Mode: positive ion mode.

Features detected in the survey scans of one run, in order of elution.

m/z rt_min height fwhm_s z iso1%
544.485 15.70 3.7e1 12 - -
684.620 15.70 2.4e1 5 - -
487.353 15.70 1.5e1 4 - -
662.646 15.71 6.5e1 4 - -
649.641 15.71 4.5e1 3 - -
484.474 15.71 4.2e1 12 - -
686.648 15.71 3.9e1 8 - -
629.578 15.71 3.1e1 6 - -
115.964 15.71 3.1e1 13 - -
601.548 15.71 2.8e1 8 - -
492.446 15.71 2.7e1 7 - -
341.265 15.71 1.7e1 11 - -
650.644 15.72 5.5e1 5 - -
674.643 15.72 5.3e1 6 - -
556.570 15.72 4.3e1 6 - -
600.541 15.72 4.0e1 4 - -
523.501 15.72 3.6e1 5 - -
385.357 15.72 1.8e1 5 - -
563.526 15.73 5.7e1 17 - -
672.636 15.73 4.4e1 5 - -
472.475 15.73 2.0e1 12 - -
369.297 15.73 1.2e1 3 - -
542.421 15.73 1.1e1 4 - -
603.560 15.74 4.1e1 9 - -
558.493 15.74 3.7e1 5 - -
586.518 15.74 3.7e1 5 - -
158.967 15.74 2.9e1 5 - -
643.572 15.74 2.3e1 6 - -
516.454 15.74 1.6e1 4 - -
589.542 15.75 4.5e1 13 - -
561.519 15.75 4.4e1 4 - -
684.634 15.75 3.0e1 9 - -
243.883 15.75 3.0e1 5 - -
495.451 15.75 1.8e1 5 - -
671.609 15.75 1.7e1 6 - -
669.597 15.75 1.7e1 4 - -
634.858 15.75 1.1e1 5 - -
678.677 15.75 4.4e1 3 - -
680.680 15.75 3.9e1 5 - -
714.683 15.75 2.9e1 13 - -
718.701 15.75 2.7e1 4 - -
724.668 15.75 1.9e1 4 - -
625.646 15.76 3.1e1 3 - -
631.596 15.76 3.1e1 2 - -
705.693 15.76 1.5e1 4 - -
735.736 15.76 1.4e1 8 - -
362.922 15.76 9.1e0 4 - -
624.629 15.77 6.6e1 11 - -
494.468 15.77 5.3e1 3 - -
506.468 15.77 4.3e1 5 - -
656.614 15.77 4.1e1 3 - -
223.982 15.77 2.6e1 6 - -
100.012 15.77 2.6e1 8 - -
470.467 15.77 2.6e1 3 - -
138.973 15.77 2.0e1 6 - -
738.679 15.77 1.8e1 5 - -
245.879 15.77 1.2e1 6 - -
520.474 15.78 5.3e1 7 - -
642.586 15.78 4.9e1 11 - -
609.606 15.78 4.8e1 15 - -
692.692 15.78 4.6e1 5 - -
661.642 15.78 3.9e1 9 - -
485.479 15.78 1.1e1 8 - -
567.564 15.79 6.5e1 8 - -
512.504 15.79 6.1e1 8 - -
619.596 15.79 4.7e1 7 - -
506.458 15.79 4.3e1 9 - -
537.512 15.79 4.3e1 8 - -
667.686 15.79 2.2e1 4 - -
641.570 15.79 2.0e1 4 - -
115.961 15.79 1.6e1 9 - -
614.559 15.80 6.0e1 10 - -
575.520 15.80 4.6e1 5 - -
700.655 15.80 4.1e1 7 - -
601.556 15.80 2.7e1 8 - -
600.541 15.80 6.0e1 5 - -
605.573 15.80 5.2e1 10 - -
629.566 15.80 3.8e1 9 - -
706.685 15.80 3.3e1 7 - -
395.215 15.80 3.0e1 4 - -
422.333 15.80 2.5e1 4 - -
507.472 15.80 2.0e1 11 - -
138.977 15.80 1.9e1 5 - -
100.957 15.80 1.5e1 8 - -
357.262 15.80 1.3e1 4 - -
444.450 15.80 1.3e1 4 - -
674.647 15.81 5.5e1 5 - -
635.623 15.81 4.9e1 22 - -
482.466 15.81 4.8e1 4 1 44
780.532 15.81 1.7e1 4 - -
186.149 15.81 1.3e1 5 - -
646.624 15.82 6.0e1 5 - -
407.327 15.82 4.6e1 4 - -
537.512 15.82 4.3e1 8 - -
677.651 15.82 3.3e1 6 - -
611.622 15.82 2.8e1 5 - -
102.089 15.82 2.0e1 4 - -
129.987 15.82 1.5e1 17 - -
565.541 15.83 6.1e1 8 - -
595.587 15.83 5.0e1 11 - -
541.547 15.83 3.4e1 9 - -
470.460 15.83 3.1e1 4 - -
500.515 15.83 2.7e1 4 - -
495.465 15.83 2.5e1 3 - -
103.958 15.83 2.3e1 6 - -
545.456 15.83 2.2e1 2 - -
478.427 15.83 1.8e1 6 - -
490.447 15.83 1.6e1 4 - -
101.006 15.83 1.1e1 5 - -
508.487 15.84 6.2e1 3 - -
658.622 15.84 6.2e1 6 - -
670.605 15.84 4.1e1 4 - -
690.687 15.84 4.1e1 7 - -
182.958 15.84 3.4e1 6 - -
513.518 15.84 2.6e1 3 - -
450.395 15.84 1.8e1 7 - -
678.679 15.85 5.1e1 3 - -
482.458 15.85 4.3e1 3 - -
687.651 15.85 3.4e1 13 - -
665.666 15.85 3.3e1 8 - -
146.980 15.85 3.3e1 9 - -
486.492 15.85 2.4e1 6 - -
671.632 15.85 2.4e1 4 - -
754.704 15.85 1.7e1 6 - -
531.376 15.85 1.5e1 5 - -
553.536 15.86 5.9e1 10 - -
551.528 15.86 5.5e1 10 - -
546.502 15.86 5.4e1 4 - -
186.977 15.86 3.1e1 8 - -
736.669 15.86 2.0e1 3 - -
165.994 15.86 1.6e1 5 - -
581.573 15.86 6.0e1 22 - -
145.951 15.86 3.7e1 3 - -
485.341 15.86 3.7e1 14 - -
663.648 15.86 3.6e1 5 - -
601.545 15.86 3.4e1 7 - -
715.671 15.86 1.9e1 8 - -
577.538 15.87 5.7e1 3 - -
619.582 15.87 5.0e1 5 - -
649.637 15.87 4.6e1 8 - -
498.489 15.87 4.5e1 5 1 48
631.587 15.87 3.7e1 8 - -
511.497 15.87 3.7e1 6 - -
143.068 15.87 3.3e1 9 - -
694.706 15.87 2.9e1 3 - -
691.664 15.87 2.8e1 3 - -
728.690 15.87 2.5e1 6 - -
430.905 15.87 2.3e1 4 - -
705.691 15.87 1.9e1 4 - -
101.503 15.87 1.3e1 4 - -
520.483 15.88 5.7e1 5 1 45
549.516 15.88 4.8e1 8 - -
656.595 15.88 4.4e1 7 - -
575.523 15.88 4.0e1 5 - -
570.588 15.88 3.7e1 4 - -
714.685 15.88 3.6e1 6 - -
702.669 15.88 3.4e1 7 - -
659.615 15.88 3.2e1 4 - -
587.534 15.88 3.0e1 4 - -
497.482 15.88 2.6e1 3 - -
265.964 15.88 2.5e1 11 - -
507.458 15.88 2.3e1 10 - -
142.986 15.88 2.0e1 3 - -
442.433 15.88 1.2e1 9 - -
560.507 15.89 6.7e1 28 - -
506.465 15.89 5.2e1 5 - -
539.533 15.89 4.7e1 5 - -
637.645 15.89 4.4e1 3 - -
589.547 15.89 4.2e1 3 - -
265.958 15.89 2.4e1 6 - -
450.381 15.89 1.9e1 4 - -
759.581 15.89 1.8e1 5 - -
442.318 15.89 1.3e1 5 - -
619.428 15.89 1.1e1 3 - -
579.556 15.90 6.6e1 11 - -
558.495 15.90 3.6e1 4 - -
544.491 15.90 2.9e1 6 - -
712.653 15.90 2.4e1 5 - -
493.438 15.90 1.2e1 3 - -
567.560 15.91 5.7e1 5 - -
577.548 15.91 5.2e1 5 - -
623.619 15.91 4.7e1 15 - -
617.574 15.91 4.5e1 6 - -
480.432 15.91 4.4e1 5 - -
533.481 15.91 3.0e1 3 - -
492.450 15.91 2.9e1 11 - -
668.598 15.91 2.7e1 5 - -
547.502 15.91 2.6e1 8 - -
667.693 15.91 1.9e1 4 - -
508.481 15.91 6.2e1 10 - -
603.551 15.91 4.8e1 3 - -
484.479 15.91 4.5e1 10 - -
516.449 15.91 2.5e1 8 - -
500.506 15.92 2.9e1 9 - -
662.646 15.93 6.7e1 11 - -
647.627 15.93 4.4e1 7 - -
615.550 15.93 4.2e1 19 - -
535.492 15.93 3.7e1 3 - -
680.693 15.93 3.7e1 4 - -
673.639 15.93 3.6e1 10 - -
146.978 15.93 3.3e1 6 - -
607.589 15.94 6.1e1 4 - -
600.541 15.94 4.9e1 5 - -
597.599 15.94 4.5e1 13 - -
698.650 15.94 3.0e1 9 - -
716.687 15.94 2.9e1 5 - -
629.556 15.94 2.6e1 3 - -
611.633 15.94 2.6e1 3 - -
450.388 15.94 1.6e1 5 - -
115.965 15.94 1.6e1 5 - -
496.481 15.95 5.3e1 15 1 52
563.539 15.95 5.0e1 4 - -
494.465 15.95 4.3e1 15 - -
589.538 15.95 4.2e1 6 - -
704.687 15.95 4.1e1 6 - -
468.458 15.95 3.0e1 6 - -
145.952 15.95 2.8e1 10 - -
470.460 15.95 2.2e1 6 - -
740.721 15.95 1.6e1 5 - -
542.547 15.96 4.7e1 7 - -
649.630 15.96 4.2e1 10 - -
659.620 15.96 3.1e1 10 - -
726.679 15.96 3.0e1 11 - -
514.522 15.96 2.8e1 6 - -
110.016 15.96 2.1e1 21 - -
688.660 15.97 5.0e1 19 - -
672.620 15.97 4.7e1 3 - -
441.314 15.97 4.6e1 9 - -
397.286 15.97 4.0e1 6 - -
528.538 15.97 3.4e1 7 - -
691.676 15.97 3.1e1 5 - -
471.323 15.97 2.0e1 4 - -
186.977 15.97 1.9e1 3 - -
101.505 15.97 9.5e0 3 - -
591.556 15.97 6.0e1 5 - -
586.535 15.97 5.1e1 9 - -
555.561 15.97 4.7e1 15 - -
158.961 15.97 4.0e1 6 - -
717.691 15.97 1.9e1 5 - -
713.660 15.97 1.5e1 3 - -
593.580 15.98 6.4e1 14 - -
498.494 15.98 5.5e1 5 - -
603.560 15.98 4.7e1 14 - -
545.482 15.98 1.9e1 6 - -
702.865 15.98 1.6e1 4 - -
136.017 15.98 1.5e1 3 - -
557.467 15.98 1.3e1 6 - -
565.541 15.99 6.3e1 4 - -
551.523 15.99 5.5e1 9 - -
628.575 15.99 5.5e1 18 - -
537.521 15.99 4.7e1 6 - -
639.653 15.99 3.8e1 4 - -
691.689 15.99 2.4e1 3 - -
510.491 16.00 6.7e1 7 - -
284.292 16.00 6.7e1 4 - -
674.649 16.00 5.7e1 4 - -
577.536 16.00 5.0e1 11 - -
635.619 16.00 5.0e1 13 - -
640.549 16.00 2.6e1 3 - -
575.378 16.00 1.2e1 4 - -
643.585 16.01 3.8e1 9 - -
480.441 16.01 3.7e1 3 - -
140.993 16.01 3.5e1 13 - -
732.734 16.01 2.2e1 3 - -
142.989 16.01 2.1e1 6 - -
507.466 16.01 2.0e1 5 - -
736.774 16.01 1.6e1 3 - -
605.566 16.02 5.4e1 7 - -
563.524 16.02 4.5e1 11 - -
670.610 16.02 3.7e1 4 - -
613.530 16.02 2.5e1 10 - -
313.229 16.02 1.8e1 4 - -
772.736 16.02 1.5e1 4 - -
101.008 16.02 1.3e1 11 - -
546.489 16.02 5.2e1 11 - -
556.572 16.02 4.6e1 4 - -
702.671 16.02 4.4e1 6 - -
645.594 16.02 4.0e1 7 - -
561.506 16.02 3.5e1 5 - -
478.430 16.02 1.5e1 4 - -
637.640 16.03 4.3e1 7 - -
663.662 16.03 4.0e1 7 - -
598.517 16.03 3.8e1 6 - -
558.499 16.03 3.6e1 5 - -
684.627 16.03 3.0e1 5 - -
397.288 16.04 5.3e1 5 - -
690.688 16.04 4.7e1 5 - -
525.517 16.04 4.1e1 12 - -
598.614 16.04 3.9e1 6 - -
661.630 16.04 3.7e1 8 - -
700.664 16.04 3.1e1 11 - -
112.516 16.04 2.9e1 13 - -
129.988 16.04 2.3e1 7 - -
600.537 16.05 4.9e1 3 - -
497.479 16.05 3.4e1 8 - -
611.515 16.05 1.7e1 4 - -
670.624 16.06 4.8e1 3 - -
430.913 16.06 3.7e1 4 - -
718.699 16.06 3.4e1 8 - -
720.716 16.06 3.0e1 4 - -
504.447 16.06 2.9e1 6 - -
100.008 16.06 2.3e1 13 - -
487.354 16.06 1.8e1 5 - -
669.684 16.06 1.3e1 4 - -
170.094 16.06 1.0e1 4 - -
508.479 16.07 5.6e1 12 1 52
652.656 16.07 4.8e1 7 - -
541.538 16.07 3.6e1 9 - -
611.631 16.07 3.6e1 3 - -
558.492 16.07 3.5e1 11 - -
691.671 16.07 3.4e1 5 - -
629.578 16.07 3.1e1 5 - -
738.697 16.07 1.9e1 5 - -
252.873 16.07 1.2e1 4 - -
656.591 16.08 4.0e1 5 - -
532.472 16.08 3.8e1 4 - -
689.670 16.08 3.4e1 7 - -
704.703 16.08 3.4e1 3 - -
478.420 16.08 1.7e1 5 - -
341.273 16.08 1.6e1 6 - -
449.357 16.08 1.5e1 7 - -
546.499 16.08 6.1e1 5 - -
569.569 16.08 5.6e1 4 - -
586.525 16.08 5.4e1 8 - -
642.588 16.08 5.1e1 18 - -
601.538 16.08 3.9e1 5 - -
734.708 16.08 2.6e1 6 - -
708.734 16.08 2.4e1 9 - -
443.326 16.08 1.8e1 4 - -
136.021 16.08 1.2e1 5 - -
617.577 16.09 5.2e1 12 - -
583.595 16.09 4.8e1 12 - -
647.623 16.09 4.7e1 11 - -
573.507 16.09 3.1e1 4 - -
612.532 16.09 2.7e1 4 - -
703.688 16.09 2.6e1 6 - -
713.646 16.09 1.6e1 4 - -
707.473 16.09 1.3e1 6 - -
567.564 16.10 6.4e1 10 - -
672.641 16.10 5.2e1 4 - -
537.509 16.10 4.3e1 8 - -
597.594 16.10 3.2e1 5 - -
141.952 16.10 2.4e1 5 - -
223.982 16.10 2.2e1 4 - -
500.511 16.10 1.9e1 4 - -
339.281 16.10 1.8e1 4 - -
605.572 16.11 6.0e1 7 - -
678.677 16.11 5.4e1 11 - -
413.271 16.11 3.7e1 5 - -
146.979 16.11 3.6e1 16 - -
663.647 16.11 3.6e1 3 - -
145.958 16.11 2.4e1 3 - -
686.646 16.12 5.0e1 4 - -
649.642 16.12 4.5e1 5 - -
589.544 16.12 4.1e1 10 - -
430.908 16.12 4.1e1 3 - -
665.649 16.12 3.8e1 5 - -
684.633 16.12 2.8e1 4 - -
472.486 16.12 2.4e1 4 - -
470.474 16.12 2.2e1 6 - -
559.499 16.12 2.2e1 5 - -
600.548 16.13 6.2e1 4 - -
637.626 16.13 5.7e1 15 - -
565.542 16.13 5.1e1 3 - -
702.678 16.13 3.8e1 7 - -
566.880 16.13 2.1e1 7 - -
306.899 16.13 1.3e1 5 - -
560.512 16.13 6.4e1 28 - -
547.490 16.13 3.3e1 9 - -
726.683 16.13 2.4e1 6 - -
478.444 16.13 1.8e1 5 - -
498.489 16.14 4.6e1 5 - -
539.536 16.14 4.4e1 4 - -
656.609 16.14 4.2e1 6 - -
597.602 16.14 3.9e1 5 - -
338.336 16.15 3.7e1 6 - -
482.460 16.15 3.5e1 16 - -
313.230 16.15 1.8e1 5 - -
605.904 16.15 1.3e1 3 - -
621.603 16.16 5.3e1 4 - -
663.660 16.16 3.9e1 3 - -
561.510 16.16 3.7e1 8 - -
523.503 16.16 3.1e1 6 - -
698.646 16.16 2.9e1 4 - -
671.622 16.16 2.2e1 5 - -
519.474 16.16 1.8e1 3 - -
702.868 16.16 1.8e1 5 - -
743.698 16.16 1.4e1 4 - -
577.551 16.17 5.2e1 6 - -
680.680 16.17 4.8e1 12 - -
657.604 16.17 3.2e1 4 - -
186.977 16.17 2.4e1 5 - -
715.680 16.17 2.3e1 6 - -
609.600 16.18 5.7e1 14 - -
534.491 16.18 5.4e1 6 - -
652.638 16.18 5.4e1 4 - -
430.914 16.18 4.8e1 4 - -
520.487 16.18 4.4e1 3 - -
704.702 16.18 3.8e1 7 - -
535.503 16.18 3.5e1 6 - -
